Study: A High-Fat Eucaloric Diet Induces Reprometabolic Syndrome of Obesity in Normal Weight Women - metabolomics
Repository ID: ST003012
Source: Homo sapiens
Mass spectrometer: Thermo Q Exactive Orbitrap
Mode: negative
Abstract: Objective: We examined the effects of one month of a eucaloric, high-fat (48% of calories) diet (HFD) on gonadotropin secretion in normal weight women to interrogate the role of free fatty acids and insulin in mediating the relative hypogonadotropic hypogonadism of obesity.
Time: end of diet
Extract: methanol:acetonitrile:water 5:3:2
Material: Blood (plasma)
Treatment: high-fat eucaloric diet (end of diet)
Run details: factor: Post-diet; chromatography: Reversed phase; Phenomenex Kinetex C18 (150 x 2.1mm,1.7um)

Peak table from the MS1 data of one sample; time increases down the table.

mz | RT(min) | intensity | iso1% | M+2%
229.984 | 0.48 | 2.2e5 | - | -
391.009 | 0.48 | 2.2e5 | - | -
686.028 | 0.48 | 2.0e5 | 104 | -
445.969 | 0.48 | 1.8e5 | - | -
214.025 | 0.48 | 1.7e5 | - | -
86.751 | 0.48 | 1.1e5 | - | -
257.008 | 0.48 | 1.1e5 | - | -
255.018 | 0.48 | 1.0e5 | - | -
689.023 | 0.48 | 9.5e4 | - | -
362.999 | 0.48 | 8.6e4 | - | -
215.023 | 0.48 | 5.5e4 | - | -
341.991 | 0.48 | 4.8e4 | - | -
514.019 | 0.48 | 3.2e5 | - | -
674.045 | 0.48 | 2.2e5 | - | -
317.991 | 0.48 | 1.6e5 | - | -
313.996 | 0.48 | 1.3e5 | - | -
511.520 | 0.48 | 1.3e5 | - | -
685.528 | 0.48 | 9.5e4 | - | -
87.250 | 0.48 | 4.9e4 | - | -
339.015 | 0.49 | 3.0e5 | 48 | -
677.541 | 0.49 | 2.5e5 | - | -
217.003 | 0.49 | 2.4e5 | - | -
202.987 | 0.49 | 1.9e5 | - | -
678.541 | 0.49 | 1.8e5 | - | -
177.992 | 0.49 | 1.7e5 | - | -
305.999 | 0.49 | 9.7e4 | - | -
188.971 | 0.49 | 7.7e4 | - | -
354.994 | 0.50 | 3.7e5 | 23 | -
88.039 | 0.50 | 1.8e5 | - | -
332.028 | 0.50 | 1.6e5 | - | -
337.021 | 0.50 | 1.3e5 | - | -
298.012 | 0.50 | 1.3e5 | - | -
169.061 | 0.50 | 1.1e5 | - | -
71.012 | 0.50 | 8.6e4 | - | -
75.228 | 0.50 | 8.1e4 | - | -
100.039 | 0.50 | 2.5e5 | - | -
496.046 | 0.50 | 1.8e5 | - | -
969.130 | 0.50 | 1.6e5 | 65 | -
269.010 | 0.50 | 1.4e5 | - | -
185.971 | 0.50 | 1.3e5 | - | -
375.036 | 0.50 | 1.1e5 | - | -
361.020 | 0.50 | 9.6e4 | - | -
670.554 | 0.50 | 8.7e4 | - | -
373.010 | 0.50 | 8.6e4 | - | -
73.230 | 0.50 | 6.4e4 | - | -
951.159 | 0.51 | 3.7e5 | - | -
115.075 | 0.51 | 3.1e5 | - | -
353.996 | 0.51 | 2.9e5 | - | -
299.020 | 0.51 | 2.8e5 | - | -
327.015 | 0.51 | 2.7e5 | - | -
505.034 | 0.51 | 2.5e5 | 34 | -
186.979 | 0.51 | 2.4e5 | - | -
172.008 | 0.51 | 2.4e5 | - | -
290.005 | 0.51 | 2.2e5 | - | -
305.063 | 0.51 | 2.0e5 | - | -
681.036 | 0.51 | 2.0e5 | - | -
254.994 | 0.51 | 1.8e5 | - | -
82.258 | 0.51 | 1.8e5 | - | -
140.002 | 0.51 | 1.8e5 | - | -
240.043 | 0.51 | 1.6e5 | - | -
316.993 | 0.51 | 1.4e5 | - | -
176.495 | 0.51 | 1.3e5 | - | -
175.503 | 0.51 | 1.3e5 | - | -
97.967 | 0.51 | 1.3e5 | - | -
73.231 | 0.51 | 1.3e5 | - | -
263.010 | 0.51 | 1.2e5 | - | -
69.015 | 0.51 | 1.1e5 | - | -
107.029 | 0.51 | 9.8e4 | - | -
247.057 | 0.51 | 7.9e4 | - | -
174.997 | 0.51 | 4.0e5 | - | -
444.971 | 0.51 | 3.7e5 | - | -
273.073 | 0.51 | 3.3e5 | - | -
247.094 | 0.51 | 3.2e5 | - | -
757.040 | 0.51 | 3.0e5 | - | -
129.018 | 0.51 | 3.0e5 | - | -
330.095 | 0.51 | 3.0e5 | - | -
171.000 | 0.51 | 2.9e5 | - | -
184.985 | 0.51 | 2.6e5 | - | -
387.036 | 0.51 | 2.5e5 | - | -
411.020 | 0.51 | 2.3e5 | - | -
271.025 | 0.51 | 2.1e5 | - | -
212.959 | 0.51 | 2.1e5 | - | -
256.001 | 0.51 | 2.0e5 | - | -
352.015 | 0.51 | 1.9e5 | - | -
97.958 | 0.51 | 1.9e5 | - | -
211.987 | 0.51 | 1.9e5 | - | -
171.076 | 0.51 | 1.8e5 | - | -
663.062 | 0.51 | 1.7e5 | - | -
283.025 | 0.51 | 1.7e5 | - | -
446.966 | 0.51 | 1.6e5 | - | -
268.055 | 0.51 | 1.6e5 | - | -
163.003 | 0.51 | 1.6e5 | - | -
98.963 | 0.51 | 1.6e5 | - | -
180.498 | 0.51 | 1.5e5 | - | -
345.025 | 0.51 | 1.4e5 | - | -
129.066 | 0.51 | 1.3e5 | - | -
183.993 | 0.51 | 1.2e5 | - | -
125.986 | 0.51 | 1.1e5 | - | -
545.105 | 0.51 | 1.0e5 | - | -
231.062 | 0.52 | 3.9e5 | - | -
111.007 | 0.52 | 3.5e5 | - | -
130.032 | 0.52 | 3.2e5 | - | -
102.018 | 0.52 | 2.7e5 | - | -
674.060 | 0.52 | 2.7e5 | - | -
207.014 | 0.52 | 2.5e5 | - | -
495.051 | 0.52 | 2.3e5 | 62 | -
257.022 | 0.52 | 2.1e5 | - | -
169.977 | 0.52 | 2.0e5 | - | -
264.952 | 0.52 | 1.8e5 | - | -
605.144 | 0.52 | 1.8e5 | - | -
144.029 | 0.52 | 1.7e5 | - | -
563.116 | 0.52 | 1.7e5 | - | -
209.030 | 0.52 | 1.5e5 | - | -
719.092 | 0.52 | 1.4e5 | - | -
486.562 | 0.52 | 1.4e5 | - | -
462.069 | 0.52 | 1.3e5 | - | -
286.982 | 0.52 | 1.2e5 | - | -
775.013 | 0.52 | 1.1e5 | - | -
277.105 | 0.52 | 1.9e5 | - | -
176.992 | 0.52 | 1.6e5 | - | -
402.954 | 0.52 | 1.6e5 | - | -
229.047 | 0.52 | 1.1e5 | - | -
649.047 | 0.52 | 9.9e4 | - | -
87.971 | 0.53 | 2.8e5 | - | -
117.018 | 0.53 | 2.1e5 | - | -
172.829 | 0.53 | 2.1e5 | - | -
476.084 | 0.53 | 1.4e5 | - | -
675.039 | 0.53 | 1.1e5 | - | -
208.857 | 0.53 | 7.7e4 | - | -
386.989 | 0.53 | 7.1e4 | - | -
378.019 | 0.53 | 2.6e5 | - | -
168.835 | 0.53 | 2.4e5 | - | -
163.024 | 0.53 | 7.3e4 | - | -
367.005 | 0.53 | 7.2e4 | - | -
411.031 | 0.54 | 2.0e5 | - | -
692.006 | 0.54 | 7.5e4 | - | -
148.863 | 0.54 | 3.8e5 | - | -
351.013 | 0.54 | 3.8e5 | - | -
206.869 | 0.54 | 3.7e5 | - | -
170.832 | 0.54 | 3.5e5 | - | -
125.034 | 0.54 | 3.0e5 | - | -
444.982 | 0.54 | 3.0e5 | - | -
111.019 | 0.54 | 2.8e5 | - | -
208.867 | 0.54 | 2.6e5 | - | -
194.946 | 0.54 | 2.3e5 | - | -
161.841 | 0.54 | 2.1e5 | - | -
710.010 | 0.54 | 8.9e4 | - | -
154.918 | 0.54 | 7.9e4 | - | -
117.029 | 0.54 | 6.3e4 | - | -
164.895 | 0.54 | 5.1e4 | - | -
78.917 | 0.55 | 3.7e5 | - | -
80.915 | 0.55 | 3.7e5 | - | -
125.945 | 0.55 | 3.4e5 | - | -
85.999 | 0.55 | 3.3e5 | - | -
377.956 | 0.55 | 3.1e5 | - | -
674.033 | 0.55 | 2.9e5 | - | -
340.001 | 0.55 | 2.3e5 | - | -
174.946 | 0.55 | 2.0e5 | - | -
185.950 | 0.55 | 2.0e5 | - | -
227.984 | 0.55 | 2.0e5 | - | -
74.939 | 0.55 | 1.9e5 | - | -
159.844 | 0.55 | 1.9e5 | - | -
256.016 | 0.55 | 1.8e5 | - | -
368.985 | 0.55 | 1.7e5 | - | -
176.935 | 0.55 | 1.6e5 | - | -
226.976 | 0.55 | 1.6e5 | - | -
200.973 | 0.55 | 1.6e5 | - | -
479.946 | 0.55 | 1.5e5 | - | -
140.045 | 0.55 | 1.4e5 | - | -
131.001 | 0.55 | 1.4e5 | - | -
124.990 | 0.55 | 1.2e5 | - | -
445.979 | 0.55 | 1.2e5 | - | -
441.972 | 0.55 | 1.1e5 | - | -
156.983 | 0.55 | 1.1e5 | - | -
98.972 | 0.55 | 1.0e5 | - | -
196.894 | 0.55 | 1.0e5 | - | -
370.981 | 0.55 | 6.9e4 | - | -
150.030 | 0.55 | 6.0e4 | - | -
395.967 | 0.55 | 5.7e4 | - | -
182.861 | 0.55 | 5.5e4 | - | -
176.022 | 0.55 | 5.1e4 | - | -
353.974 | 0.55 | 5.1e4 | - | -
82.970 | 0.55 | 3.6e5 | - | -
246.982 | 0.55 | 3.6e5 | - | -
300.005 | 0.55 | 3.4e5 | - | -
342.987 | 0.55 | 3.1e5 | - | -
299.986 | 0.55 | 2.7e5 | - | -
409.986 | 0.55 | 2.2e5 | 30 | 40
108.918 | 0.55 | 2.1e5 | - | -
464.986 | 0.55 | 1.8e5 | - | -
432.976 | 0.55 | 1.8e5 | - | -
152.046 | 0.55 | 1.8e5 | - | -
407.990 | 0.55 | 1.8e5 | - | -
331.481 | 0.55 | 1.7e5 | - | -
327.486 | 0.55 | 1.6e5 | - | -
460.993 | 0.55 | 1.6e5 | - | -
305.977 | 0.55 | 1.6e5 | - | -
382.486 | 0.55 | 1.5e5 | - | -
357.982 | 0.55 | 1.4e5 | - | -
461.992 | 0.55 | 1.4e5 | - | -
